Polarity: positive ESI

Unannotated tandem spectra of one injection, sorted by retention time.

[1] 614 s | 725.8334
(87.0404,8%)
(175.1316,8%)
(305.2031,7%)
(685.4354,50%)
(686.4386,21%)
(722.5139,8%)
(723.0175,7%)
(723.4855,19%)
(723.8444,11%)
(725.8302,100%)

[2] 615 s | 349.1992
(151.0936,59%)
(153.0556,73%)
(179.0695,43%)
(194.0882,55%)
(199.0597,69%)
(216.0895,43%)
(333.2057,45%)
(346.9992,57%)
(347.1635,100%)
(347.2181,82%)

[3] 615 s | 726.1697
(685.4384,66%)
(685.4854,16%)
(686.4332,40%)
(722.4990,19%)
(723.1714,12%)
(723.3556,11%)
(723.5063,28%)
(724.0108,14%)
(724.5142,28%)
(726.1639,100%)

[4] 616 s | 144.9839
(114.9560,4%)
(121.9650,100%)
(123.9602,5%)
(131.9611,67%)
(144.9802,37%)

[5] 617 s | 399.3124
(113.0673,3%)
(115.9617,12%)
(117.9605,3%)
(179.0970,3%)
(246.9202,4%)
(282.2834,3%)
(378.0016,5%)
(397.1847,3%)
(397.3275,4%)
(399.3096,100%)

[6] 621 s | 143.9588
(114.9528,6%)
(115.9618,5%)
(116.9726,5%)
(117.9799,4%)
(121.9658,100%)
(123.9583,7%)
(126.9648,4%)
(131.9614,53%)
(132.9709,7%)

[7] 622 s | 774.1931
(233.1727,25%)
(273.7568,22%)
(364.2878,22%)
(380.2376,24%)
(551.0501,21%)
(555.3459,22%)
(630.9142,22%)
(650.1762,23%)
(751.2218,27%)
(774.1901,100%)

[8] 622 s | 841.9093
(468.3093,13%)
(731.3068,12%)
(789.7070,11%)
(806.0826,11%)
(836.9865,12%)
(837.8953,14%)
(838.2449,35%)
(839.6074,14%)
(840.3380,48%)
(841.9150,100%)

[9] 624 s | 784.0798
(725.8412,24%)
(726.1631,17%)
(759.5479,21%)
(768.0337,21%)
(781.3351,17%)
(781.3735,21%)
(781.6115,17%)
(782.2878,69%)
(782.5490,77%)
(784.0693,100%)

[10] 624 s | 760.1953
(101.0692,20%)
(117.0937,20%)
(278.9336,21%)
(474.9729,22%)
(495.3196,26%)
(551.7213,21%)
(717.3777,21%)
(757.6130,100%)
(758.6088,84%)
(760.1891,98%)

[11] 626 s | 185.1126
(114.9550,14%)
(115.9644,24%)
(117.9809,9%)
(140.9984,8%)
(143.9554,22%)
(144.9644,9%)
(145.9525,12%)
(161.9668,27%)
(171.9810,12%)
(185.1135,100%)

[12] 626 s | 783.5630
(123.0394,34%)
(217.1040,45%)
(307.9456,37%)
(336.7339,33%)
(759.5200,46%)
(768.7772,32%)
(781.0961,79%)
(781.5247,34%)
(781.7986,48%)
(782.0447,100%)

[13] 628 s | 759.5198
(101.0759,16%)
(243.1676,16%)
(336.7335,18%)
(452.2070,14%)
(747.0051,16%)
(757.0266,16%)
(757.3826,14%)
(757.6138,15%)
(757.8626,16%)
(759.5203,100%)

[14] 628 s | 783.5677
(175.1376,16%)
(307.9644,12%)
(353.1772,10%)
(380.2586,10%)
(759.1699,11%)
(779.5557,10%)
(781.5483,14%)
(781.7699,11%)
(782.0435,12%)
(783.5690,100%)

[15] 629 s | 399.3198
(118.9615,27%)
(126.9641,25%)
(132.9876,26%)
(135.0785,28%)
(237.1244,22%)
(296.2943,29%)
(351.2228,25%)
(375.9426,27%)
(397.1608,23%)
(397.2896,100%)

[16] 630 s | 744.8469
(98.1106,14%)
(157.1219,12%)
(323.1501,12%)
(535.8582,14%)
(563.3891,13%)
(690.4724,12%)
(699.4562,13%)
(742.4813,13%)
(743.1887,17%)
(744.8410,100%)

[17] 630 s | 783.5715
(101.0697,8%)
(388.2582,8%)
(739.0025,10%)
(760.1804,12%)
(768.0226,13%)
(779.8689,15%)
(780.9540,10%)
(781.5526,11%)
(782.0479,26%)
(783.5717,100%)

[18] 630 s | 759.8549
(101.0936,25%)
(209.0803,42%)
(215.0261,26%)
(226.8856,24%)
(492.9853,27%)
(583.4080,25%)
(756.1110,25%)
(757.4645,34%)
(757.5292,32%)
(759.8544,100%)
